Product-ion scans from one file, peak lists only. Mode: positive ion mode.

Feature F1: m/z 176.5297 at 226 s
[76.998] 2
[86.004] 4
[95.009] 3
[97.994] 2
[107.000] 15
[107.997] 2
[116.005] 100
[117.002] 11
[125.010] 15
[126.008] 2
[137.001] 5
[137.999] 1
[146.007] 15
[147.004] 3

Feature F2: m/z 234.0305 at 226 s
[134.979] 28
[152.990] 26
[163.039] 100
[165.022] 52
[174.027] 92

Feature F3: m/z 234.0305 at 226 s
[134.979] 27
[152.989] 27
[163.039] 95
[165.022] 78
[174.027] 100

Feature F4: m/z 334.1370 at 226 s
[295.130] 100
[334.137] 92

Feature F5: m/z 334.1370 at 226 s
[92.029] 42
[133.959] 75
[195.960] 100
[232.929] 60
[250.939] 42
[255.963] 67
[265.083] 46
[286.126] 43
[295.132] 53

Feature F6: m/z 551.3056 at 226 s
[79.022] 100
[221.189] 51

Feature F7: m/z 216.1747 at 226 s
[216.175] 100

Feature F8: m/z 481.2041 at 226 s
[481.205] 100

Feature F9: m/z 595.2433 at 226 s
[108.080] 21
[110.097] 24
[595.242] 100

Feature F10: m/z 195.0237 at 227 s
[133.029] 3
[135.044] 3
[138.066] 6
[152.990] 1
[157.012] 1
[163.039] 100
[174.027] 1
[185.005] 2

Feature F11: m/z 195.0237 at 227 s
[92.028] 2
[133.028] 3
[135.044] 4
[138.066] 6
[152.989] 1
[163.039] 100
[174.027] 1
[185.006] 3

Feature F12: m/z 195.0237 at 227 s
[92.026] 1
[133.028] 3
[135.044] 2
[138.066] 6
[152.989] 1
[163.039] 100
[174.028] 1
[185.005] 2

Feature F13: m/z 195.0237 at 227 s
[92.024] 1
[92.030] 1
[95.049] 1
[133.029] 2
[135.044] 4
[138.066] 8
[152.989] 1
[163.039] 100
[174.028] 1
[185.006] 2

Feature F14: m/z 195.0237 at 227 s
[112.967] 1
[133.029] 2
[135.044] 4
[138.067] 7
[152.990] 1
[163.039] 100
[166.995] 1
[174.028] 1
[185.006] 3

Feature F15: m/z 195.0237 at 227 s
[92.028] 1
[112.967] 1
[133.028] 3
[135.044] 4
[138.066] 8
[152.990] 1
[157.011] 1
[163.039] 100
[165.022] 1
[185.006] 3

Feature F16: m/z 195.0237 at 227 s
[92.026] 1
[133.028] 4
[135.044] 4
[138.066] 7
[152.989] 1
[157.011] 1
[163.039] 100
[165.023] 1
[166.995] 1
[185.006] 3

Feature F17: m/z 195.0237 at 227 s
[92.025] 1
[133.028] 3
[135.044] 4
[138.066] 8
[163.039] 100
[174.027] 2
[185.006] 3

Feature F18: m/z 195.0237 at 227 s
[92.026] 2
[112.966] 2
[133.028] 3
[135.044] 4
[138.066] 11
[163.039] 100
[166.994] 1
[185.005] 5

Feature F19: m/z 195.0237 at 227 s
[92.028] 3
[130.977] 2
[133.029] 4
[135.043] 4
[138.066] 11
[157.011] 1
[163.039] 100
[166.995] 2
[174.027] 2
[185.005] 5

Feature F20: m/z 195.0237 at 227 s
[95.050] 1
[133.029] 3
[135.044] 3
[138.066] 9
[163.039] 100
[166.995] 2
[185.006] 4

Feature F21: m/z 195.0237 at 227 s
[92.030] 3
[112.966] 2
[133.028] 4
[135.044] 5
[138.066] 14
[163.039] 100
[185.006] 6

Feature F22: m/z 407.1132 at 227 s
[197.043] 44
[290.057] 21
[402.158] 38
[403.160] 10
[407.113] 100

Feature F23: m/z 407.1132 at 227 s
[74.060] 27
[407.114] 100

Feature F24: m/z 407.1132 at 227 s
[407.114] 100

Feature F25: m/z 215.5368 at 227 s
[56.965] 13
[70.981] 7
[134.979] 27
[152.989] 31
[156.017] 7
[163.039] 100
[164.042] 9
[165.022] 49
[167.005] 16
[174.027] 87
[192.962] 8

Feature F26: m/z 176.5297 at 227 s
[56.965] 1
[76.998] 1
[86.004] 5
[95.009] 3
[97.994] 2
[107.000] 15
[107.998] 2
[116.005] 100
[117.003] 13
[125.010] 17
[126.008] 2
[137.002] 5
[146.007] 16
[147.005] 3

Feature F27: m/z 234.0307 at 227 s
[195.024] 100
[195.525] 19
[234.031] 28

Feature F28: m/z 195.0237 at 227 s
[163.039] 100
[164.042] 11
[195.024] 81

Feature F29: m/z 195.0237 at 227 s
[133.028] 3
[135.044] 3
[138.066] 4
[163.039] 100
[174.027] 1
[185.005] 2

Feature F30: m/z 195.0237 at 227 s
[133.028] 3
[135.044] 3
[138.066] 6
[152.989] 1
[163.039] 100
[174.027] 1
[185.005] 1

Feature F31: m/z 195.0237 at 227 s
[92.030] 1
[133.029] 2
[135.044] 3
[138.066] 4
[163.039] 100
[185.006] 2

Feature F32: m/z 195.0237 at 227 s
[92.028] 1
[133.028] 3
[135.044] 3
[138.066] 6
[157.011] 1
[163.039] 100
[174.027] 1
[185.005] 3

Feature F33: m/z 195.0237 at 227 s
[92.027] 1
[112.967] 1
[133.028] 3
[135.044] 4
[138.067] 7
[152.989] 1
[157.011] 1
[163.039] 100
[165.023] 1
[185.005] 3

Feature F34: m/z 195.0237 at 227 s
[79.055] 1
[92.026] 1
[93.070] 1
[107.085] 1
[133.029] 3
[135.044] 4
[135.117] 2
[138.066] 7
[163.039] 100
[185.007] 3

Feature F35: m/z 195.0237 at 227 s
[133.029] 3
[135.044] 4
[138.066] 9
[163.039] 100
[185.006] 3

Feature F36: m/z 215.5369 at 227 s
[163.039] 100
[164.042] 11
[195.024] 81
[195.065] 98
[196.068] 11

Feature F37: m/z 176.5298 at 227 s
[163.039] 100
[164.042] 11
[176.530] 26

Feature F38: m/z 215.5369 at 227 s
[56.965] 13
[70.981] 8
[86.060] 14
[134.979] 23
[152.989] 34
[156.017] 7
[163.039] 100
[164.042] 7
[165.022] 40
[167.005] 13
[171.000] 7
[174.027] 65

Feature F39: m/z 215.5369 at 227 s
[56.965] 17
[70.981] 10
[86.060] 12
[134.979] 20
[152.989] 37
[163.039] 100
[164.043] 12
[165.022] 59
[167.005] 13
[174.027] 66

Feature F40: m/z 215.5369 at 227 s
[56.965] 13
[86.060] 10
[134.978] 24
[152.989] 35
[156.017] 11
[163.039] 100
[164.042] 15
[165.022] 45
[167.004] 12
[174.027] 69

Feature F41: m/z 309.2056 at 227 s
[79.021] 95
[92.028] 89
[101.003] 100
[170.955] 75
[188.966] 73
[230.960] 55

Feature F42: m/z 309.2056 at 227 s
[79.022] 78
[101.003] 100
[170.956] 95
[188.966] 79

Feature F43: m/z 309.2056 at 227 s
[101.003] 100
[170.956] 93
[188.966] 93

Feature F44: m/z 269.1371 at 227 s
[79.022] 60
[146.946] 35
[205.122] 83
[233.117] 52
[251.127] 100
[269.135] 45

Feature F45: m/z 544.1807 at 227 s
[190.049] 34
[207.099] 41
[229.057] 22
[251.127] 31
[301.078] 37
[317.050] 19
[341.098] 20
[342.104] 33
[347.242] 27
[363.180] 39
[379.091] 28
[440.061] 25
[484.254] 26
[544.181] 100

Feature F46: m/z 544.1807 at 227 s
[70.065] 68
[92.030] 19
[121.065] 39
[144.102] 47
[163.039] 57
[221.044] 63
[290.102] 31
[470.143] 19
[544.180] 100

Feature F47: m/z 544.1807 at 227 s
[70.066] 53
[121.065] 21
[144.102] 44
[163.039] 55
[221.044] 47
[544.181] 100

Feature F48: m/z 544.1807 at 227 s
[70.066] 54
[92.028] 57
[163.039] 35
[221.044] 29
[544.181] 100

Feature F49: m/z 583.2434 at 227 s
[325.191] 100
[326.194] 23
[327.198] 2
[583.244] 3

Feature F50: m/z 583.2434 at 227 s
[108.081] 14
[110.096] 13
[268.157] 14
[431.198] 20
[583.244] 100

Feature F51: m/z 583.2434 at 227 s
[108.080] 9
[110.096] 12
[268.156] 12
[431.195] 22
[583.242] 100

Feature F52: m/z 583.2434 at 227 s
[110.096] 20
[431.195] 23
[583.243] 100

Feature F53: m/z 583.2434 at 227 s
[139.039] 45
[583.242] 100

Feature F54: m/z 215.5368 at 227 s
[56.966] 14
[92.028] 12
[134.978] 21
[152.989] 31
[163.039] 100
[164.042] 10
[165.022] 53
[167.005] 19
[174.027] 70

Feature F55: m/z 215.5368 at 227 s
[134.979] 24
[152.990] 35
[163.039] 100
[164.043] 11
[165.022] 51
[167.005] 17
[174.027] 78

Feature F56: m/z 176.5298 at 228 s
[76.998] 1
[86.004] 4
[95.009] 4
[97.994] 2
[107.000] 12
[107.998] 1
[108.995] 1
[116.005] 100
[117.003] 11
[125.010] 19
[126.008] 2
[137.001] 4
[146.007] 16
[147.005] 2

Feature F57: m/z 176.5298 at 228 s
[76.998] 2
[86.004] 4
[95.009] 3
[97.994] 2
[107.000] 13
[107.997] 2
[116.005] 100
[117.003] 11
[125.011] 19
[126.008] 2
[137.002] 5
[146.007] 14
[147.005] 3

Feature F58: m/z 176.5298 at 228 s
[76.999] 2
[86.004] 5
[95.009] 3
[97.994] 2
[107.000] 15
[107.998] 1
[116.005] 100
[117.003] 11
[125.010] 16
[126.008] 2
[137.002] 6
[137.999] 1
[146.007] 14
[147.005] 3

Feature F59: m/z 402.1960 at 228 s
[288.023] 17
[289.020] 2
[303.049] 100
[304.053] 17
[305.055] 2
[402.197] 9

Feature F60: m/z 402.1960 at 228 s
[119.049] 13
[147.044] 100
